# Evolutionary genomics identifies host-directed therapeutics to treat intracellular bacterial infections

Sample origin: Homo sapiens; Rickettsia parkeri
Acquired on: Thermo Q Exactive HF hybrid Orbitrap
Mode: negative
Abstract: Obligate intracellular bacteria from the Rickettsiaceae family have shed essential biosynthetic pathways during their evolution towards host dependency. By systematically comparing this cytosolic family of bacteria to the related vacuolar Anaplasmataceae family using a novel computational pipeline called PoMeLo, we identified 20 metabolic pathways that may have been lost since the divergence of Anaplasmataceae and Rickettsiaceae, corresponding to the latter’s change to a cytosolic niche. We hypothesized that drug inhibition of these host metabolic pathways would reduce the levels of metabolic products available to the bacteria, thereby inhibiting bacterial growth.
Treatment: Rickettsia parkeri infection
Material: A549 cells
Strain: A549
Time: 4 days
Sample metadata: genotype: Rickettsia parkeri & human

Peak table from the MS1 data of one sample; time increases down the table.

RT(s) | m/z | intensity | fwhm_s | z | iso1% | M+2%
77 | 183.1390 | 2.7e5 | 2 | - | - | -
77 | 215.9594 | 2.6e5 | 2 | - | - | -
77 | 165.1283 | 2.4e5 | 2 | - | - | -
77 | 457.0989 | 2.1e5 | 2 | - | - | -
77 | 259.0010 | 1.9e5 | 15 | - | - | -
77 | 339.8382 | 1.8e5 | 12 | - | - | -
77 | 151.0400 | 1.7e5 | 2 | - | - | -
77 | 163.0399 | 1.5e5 | 2 | - | - | -
77 | 201.1133 | 1.3e5 | 2 | - | - | -
77 | 241.1446 | 1.3e5 | 2 | - | - | -
77 | 276.9918 | 1.1e5 | 15 | - | - | -
77 | 269.1395 | 1.1e5 | 2 | - | - | -
77 | 244.9854 | 1.1e5 | 12 | - | - | -
77 | 355.0040 | 1.0e5 | 2 | - | - | -
77 | 379.1561 | 5.4e5 | 2 | 1 | 13 | -
77 | 353.2335 | 5.0e5 | 2 | - | - | -
77 | 137.0244 | 1.7e5 | 2 | - | - | -
77 | 77.7926 | 1.4e5 | 2 | - | - | -
77 | 93.0079 | 1.3e5 | 16 | - | - | -
78 | 115.0400 | 3.9e5 | 12 | - | - | -
78 | 289.1842 | 1.1e6 | 2 | - | - | -
78 | 145.0869 | 9.3e5 | 2 | - | - | -
78 | 351.8431 | 7.7e5 | 2 | - | - | -
78 | 520.9099 | 6.4e5 | 3 | - | - | -
78 | 461.1590 | 4.7e5 | 1 | - | - | -
78 | 314.8793 | 2.6e5 | 3 | - | - | -
78 | 277.8213 | 2.3e5 | 4 | - | - | -
78 | 520.7646 | 1.9e5 | 2 | - | - | -
79 | 666.8413 | 1.2e6 | 2 | - | - | -
79 | 158.9911 | 1.1e6 | 2 | - | - | -
79 | 152.9780 | 1.0e6 | 2 | - | - | -
79 | 326.9033 | 9.4e5 | 3 | - | - | -
79 | 264.9342 | 9.3e5 | 2 | - | - | -
79 | 215.1288 | 8.7e5 | 2 | - | - | -
79 | 275.8240 | 6.9e5 | 4 | - | - | -
79 | 62.2405 | 5.0e5 | 3 | - | - | -
79 | 398.8866 | 3.8e5 | 2 | - | - | -
79 | 204.9706 | 2.8e5 | 2 | - | - | -
79 | 393.8939 | 1.1e6 | 2 | - | - | -
79 | 447.1435 | 9.0e5 | 2 | - | - | -
79 | 112.6475 | 7.2e5 | 3 | - | - | -
79 | 367.9066 | 7.2e5 | 3 | - | - | -
79 | 528.8703 | 7.1e5 | 2 | - | - | -
79 | 454.8464 | 7.0e5 | 2 | - | - | -
79 | 353.8404 | 5.9e5 | 2 | - | - | -
79 | 333.8385 | 5.1e5 | 4 | - | - | -
79 | 62.2415 | 4.9e5 | 2 | - | - | -
79 | 265.8771 | 3.1e5 | 4 | - | - | -
79 | 435.8936 | 2.3e5 | 3 | - | - | -
79 | 183.0121 | 2.0e5 | 5 | - | - | -
80 | 433.1281 | 7.2e5 | 2 | - | - | -
80 | 273.8272 | 6.5e5 | 4 | - | - | -
80 | 170.9440 | 3.3e5 | 4 | - | - | -
80 | 462.8781 | 2.5e5 | 3 | - | - | -
80 | 430.8631 | 2.2e5 | 4 | - | - | -
80 | 365.1403 | 2.0e5 | 3 | - | - | -
80 | 293.1428 | 9.6e5 | 2 | - | - | -
80 | 248.0400 | 2.5e5 | 3 | - | - | -
80 | 335.8351 | 2.2e5 | 4 | - | - | -
80 | 176.9979 | 3.4e5 | 1 | - | - | -
80 | 100.9335 | 2.8e5 | 3 | - | - | -
80 | 242.8524 | 2.1e5 | 1 | - | - | -
80 | 91.0191 | 2.0e5 | 2 | - | - | -
81 | 170.8707 | 3.4e5 | 2 | - | - | -
81 | 115.9206 | 3.2e5 | 3 | - | - | -
81 | 193.0868 | 3.0e5 | 4 | - | - | -
81 | 207.8367 | 2.1e5 | 2 | - | - | -
81 | 259.8161 | 1.9e5 | 2 | - | - | -
81 | 205.8395 | 1.9e5 | 2 | - | - | -
81 | 390.8702 | 1.8e5 | 3 | - | - | -
81 | 377.2335 | 1.4e5 | 3 | - | - | -
81 | 104.9537 | 1.2e5 | 2 | - | - | -
81 | 339.8381 | 1.2e5 | 2 | - | - | -
81 | 223.9000 | 1.1e5 | 2 | - | - | -
81 | 321.1278 | 7.8e5 | 2 | - | - | -
81 | 113.0606 | 5.0e5 | 3 | - | - | -
81 | 132.8677 | 4.5e5 | 2 | - | - | -
81 | 134.8651 | 2.9e5 | 3 | - | - | -
81 | 172.8678 | 2.3e5 | 2 | - | - | -
81 | 309.1530 | 2.2e5 | 2 | - | - | -
81 | 221.9029 | 1.9e5 | 2 | - | - | -
82 | 143.0349 | 1.3e6 | 2 | - | - | -
82 | 152.9862 | 7.8e5 | 2 | - | - | -
82 | 228.1604 | 7.3e5 | 2 | - | - | -
82 | 99.0451 | 2.3e5 | 2 | - | - | -
82 | 185.1182 | 1.8e5 | 2 | - | - | -
82 | 227.0925 | 1.7e5 | 3 | - | - | -
82 | 295.1373 | 1.7e5 | 2 | - | - | -
82 | 127.0399 | 1.3e5 | 2 | - | - | -
82 | 233.9299 | 1.1e5 | 24 | - | - | -
82 | 321.1740 | 1.1e5 | 2 | - | - | -
82 | 215.0925 | 8.1e5 | 2 | - | - | -
82 | 465.2107 | 7.3e5 | 2 | - | - | -
82 | 196.0107 | 7.2e5 | 2 | - | - | -
82 | 201.8020 | 3.9e5 | 1 | - | - | -
82 | 257.1395 | 2.8e5 | 2 | - | - | -
82 | 179.0349 | 2.1e5 | 2 | - | - | -
82 | 191.0136 | 2.1e5 | 2 | - | - | -
82 | 125.0971 | 2.1e5 | 2 | - | - | -
82 | 193.8155 | 2.0e5 | 2 | - | - | -
82 | 209.0040 | 1.8e5 | 3 | - | - | -
82 | 269.1394 | 1.7e5 | 2 | - | - | -
82 | 276.9919 | 1.5e5 | 8 | - | - | -
82 | 349.2023 | 1.3e5 | 2 | - | - | -
82 | 269.1759 | 9.9e4 | 2 | - | - | -
83 | 181.9917 | 1.2e6 | 2 | - | - | -
83 | 85.0295 | 7.2e5 | 1 | - | - | -
83 | 185.0819 | 6.7e5 | 2 | 1 | 9 | -
83 | 115.0764 | 5.4e5 | 2 | - | - | -
83 | 199.0975 | 5.2e5 | 2 | - | - | -
83 | 214.1448 | 4.9e5 | 2 | - | - | -
83 | 112.9991 | 4.9e5 | 2 | - | - | -
83 | 235.9261 | 4.9e5 | 17 | - | - | -
83 | 243.1237 | 3.8e5 | 2 | - | - | -
83 | 201.0768 | 3.8e5 | 2 | - | - | -
83 | 125.0243 | 3.5e5 | 2 | - | - | -
83 | 229.1081 | 3.5e5 | 2 | - | - | -
83 | 197.0490 | 3.2e5 | 2 | - | - | -
83 | 169.0666 | 2.9e5 | 1 | - | - | -
83 | 183.0332 | 2.9e5 | 1 | - | - | -
83 | 164.0353 | 2.8e5 | 2 | - | - | -
83 | 231.1601 | 2.4e5 | 2 | - | - | -
83 | 273.1347 | 2.3e5 | 2 | - | - | -
83 | 71.0138 | 2.1e5 | 2 | - | - | -
83 | 91.0200 | 2.1e5 | 4 | - | - | -
83 | 213.1132 | 2.1e5 | 3 | - | - | -
83 | 255.0874 | 2.1e5 | 2 | - | - | -
83 | 257.1032 | 1.9e5 | 2 | - | - | -
83 | 287.1503 | 1.7e5 | 2 | - | - | -
83 | 287.1138 | 1.7e5 | 2 | - | - | -
83 | 259.1188 | 1.6e5 | 2 | - | - | -
83 | 241.1082 | 1.6e5 | 2 | - | - | -
83 | 255.1238 | 1.6e5 | 3 | - | - | -
83 | 200.1292 | 1.5e5 | 2 | - | - | -
83 | 213.0781 | 1.4e5 | 12 | - | - | -
83 | 96.9601 | 1.4e5 | 3 | - | - | -
83 | 273.0980 | 1.4e5 | 3 | - | - | -
83 | 197.0820 | 1.4e5 | 2 | - | - | -
83 | 169.0869 | 1.3e5 | 3 | - | - | -
83 | 273.1711 | 1.3e5 | 2 | - | - | -
83 | 207.9310 | 1.3e5 | 3 | - | - | -
83 | 259.0823 | 1.2e5 | 2 | - | - | -
83 | 245.1031 | 1.2e5 | 2 | - | - | -
83 | 271.1188 | 1.1e5 | 3 | - | - | -
83 | 111.0815 | 1.1e5 | 2 | - | - | -
83 | 211.0975 | 1.0e5 | 2 | - | - | -
83 | 301.1294 | 1.0e5 | 2 | - | - | -
83 | 315.1452 | 9.8e4 | 2 | - | - | -
83 | 225.1132 | 9.7e4 | 2 | - | - | -
83 | 271.1552 | 9.6e4 | 3 | - | - | -
83 | 159.0662 | 1.2e6 | 2 | 1 | 8 | -
83 | 144.9917 | 1.0e6 | 2 | - | - | -
83 | 185.0277 | 9.6e5 | 2 | - | - | -
83 | 369.2283 | 8.2e5 | 2 | 1 | 28 | -
83 | 180.0336 | 7.1e5 | 2 | - | - | -
83 | 127.0012 | 7.0e5 | 2 | - | - | -
83 | 333.1125 | 5.9e5 | 1 | - | - | -
83 | 279.0808 | 5.7e5 | 2 | - | - | -
83 | 353.2336 | 5.5e5 | 2 | 1 | 20 | -
83 | 241.1445 | 5.2e5 | 2 | - | - | -
83 | 227.1289 | 5.1e5 | 2 | - | - | -
83 | 124.9913 | 5.0e5 | 2 | - | - | -
83 | 143.0713 | 4.9e5 | 3 | - | - | -
83 | 388.2531 | 4.6e5 | 2 | - | - | -
83 | 145.0506 | 4.5e5 | 2 | - | - | -
83 | 159.0074 | 4.5e5 | 2 | - | - | -
83 | 502.2522 | 4.4e5 | 2 | - | - | -
83 | 390.2687 | 4.2e5 | 2 | - | - | -
83 | 371.0594 | 3.8e5 | 2 | - | - | -
83 | 328.2317 | 3.7e5 | 2 | 1 | 37 | -
83 | 229.1445 | 3.7e5 | 2 | - | - | -
83 | 225.0076 | 3.7e5 | 2 | - | - | -
83 | 167.9794 | 3.6e5 | 1 | - | - | -
83 | 203.1289 | 3.3e5 | 2 | - | - | -
83 | 321.0914 | 3.3e5 | 2 | - | - | -
83 | 249.1531 | 3.1e5 | 2 | - | - | -
83 | 269.1313 | 3.0e5 | 2 | - | - | -
83 | 199.0070 | 2.9e5 | 2 | - | - | -
83 | 291.1197 | 2.6e5 | 1 | - | - | -
83 | 261.1344 | 2.5e5 | 2 | - | - | -
83 | 141.0168 | 2.5e5 | 2 | - | - | -
83 | 245.1397 | 2.2e5 | 2 | - | - | -
83 | 217.1445 | 2.0e5 | 2 | - | - | -
83 | 247.1186 | 2.0e5 | 2 | - | - | -
83 | 155.0713 | 1.8e5 | 2 | - | - | -
83 | 745.5036 | 1.8e5 | 2 | - | - | -
83 | 431.2144 | 1.8e5 | 2 | - | - | -
83 | 297.1707 | 1.8e5 | 1 | - | - | -
83 | 259.1553 | 1.6e5 | 2 | - | - | -
83 | 481.0129 | 1.6e5 | 2 | - | - | -
83 | 253.0751 | 1.5e5 | 2 | - | - | -
83 | 199.0612 | 1.5e5 | 2 | - | - | -
83 | 281.1758 | 1.4e5 | 2 | - | - | -
83 | 325.1660 | 1.4e5 | 2 | - | - | -
83 | 371.2444 | 1.3e5 | 2 | - | - | -
83 | 513.0188 | 1.3e5 | 2 | - | - | -
83 | 355.2491 | 1.2e5 | 2 | - | - | -
83 | 495.0288 | 1.1e5 | 2 | - | - | -
83 | 449.0066 | 1.1e5 | 1 | - | - | -
83 | 217.1080 | 1.1e5 | 3 | - | - | -
